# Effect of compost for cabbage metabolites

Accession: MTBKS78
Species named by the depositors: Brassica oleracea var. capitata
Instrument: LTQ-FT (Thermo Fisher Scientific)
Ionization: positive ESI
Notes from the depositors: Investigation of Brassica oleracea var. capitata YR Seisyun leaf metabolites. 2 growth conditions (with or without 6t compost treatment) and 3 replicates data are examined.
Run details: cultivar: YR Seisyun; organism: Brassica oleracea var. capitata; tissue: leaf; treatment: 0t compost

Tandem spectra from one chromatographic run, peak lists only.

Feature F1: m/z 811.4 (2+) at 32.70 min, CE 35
strong:
680.2 736.7 737.5 1165.6
weak:
666.4 681.0 722.7 728.1 736.1 788.3 789.1 793.3 1065.4 1066.5 1164.5 1166.6 1221.6 1222.6

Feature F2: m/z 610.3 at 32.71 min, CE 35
strong:
397.3 398.3 448.2 449.2 577.2
weak:
174.1 195.1 224.3 236.2 365.2 366.2 368.2 369.3 436.2 437.2 578.4 591.4 592.4

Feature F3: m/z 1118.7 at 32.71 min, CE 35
strong:
562.4 937.5 956.4 988.1 1059.2
weak:
1100.3

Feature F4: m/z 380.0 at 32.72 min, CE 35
strong:
311.9

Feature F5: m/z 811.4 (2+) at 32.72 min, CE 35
strong:
680.1 736.6 737.5 788.2
weak:
666.1 681.0 722.7 727.8 788.9 793.2 794.0 1065.5 1066.5 1164.5 1165.5 1166.6 1221.6 1222.6

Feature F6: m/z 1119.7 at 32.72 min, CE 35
strong:
810.9 957.7
weak:
664.4 795.5 917.5 925.6 956.3 961.8 988.1 1005.5 1054.5 1092.1 1101.5

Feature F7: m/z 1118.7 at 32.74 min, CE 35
strong:
501.9 595.5 617.6 689.0 701.2 1004.8 1016.4 1086.5 1100.2 1100.9
weak:
794.5

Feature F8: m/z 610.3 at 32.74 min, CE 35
strong:
195.1 397.2 398.3 448.2 449.3 577.2
weak:
174.1 236.2 365.3 366.3 368.2 369.3 435.5 436.2 437.2 578.2 591.3 592.3

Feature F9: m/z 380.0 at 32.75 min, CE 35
strong:
311.9

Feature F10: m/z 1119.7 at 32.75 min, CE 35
strong:
342.3 692.7 776.7 814.4 828.5 832.4 843.3 852.4 885.0 935.4 1008.6 1050.0 1061.8 1073.5 1075.9

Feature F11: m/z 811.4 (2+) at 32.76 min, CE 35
strong:
666.1 679.8 680.5 722.6 736.3 737.0 788.1 1164.5 1165.6
weak:
727.8 788.9 793.4 802.1 1065.5 1066.4 1166.6 1221.6 1222.6

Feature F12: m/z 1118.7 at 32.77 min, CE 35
strong:
510.5 602.6 680.3 794.5 939.4 956.3 1004.2 1100.9
weak:
589.3 668.4 822.2
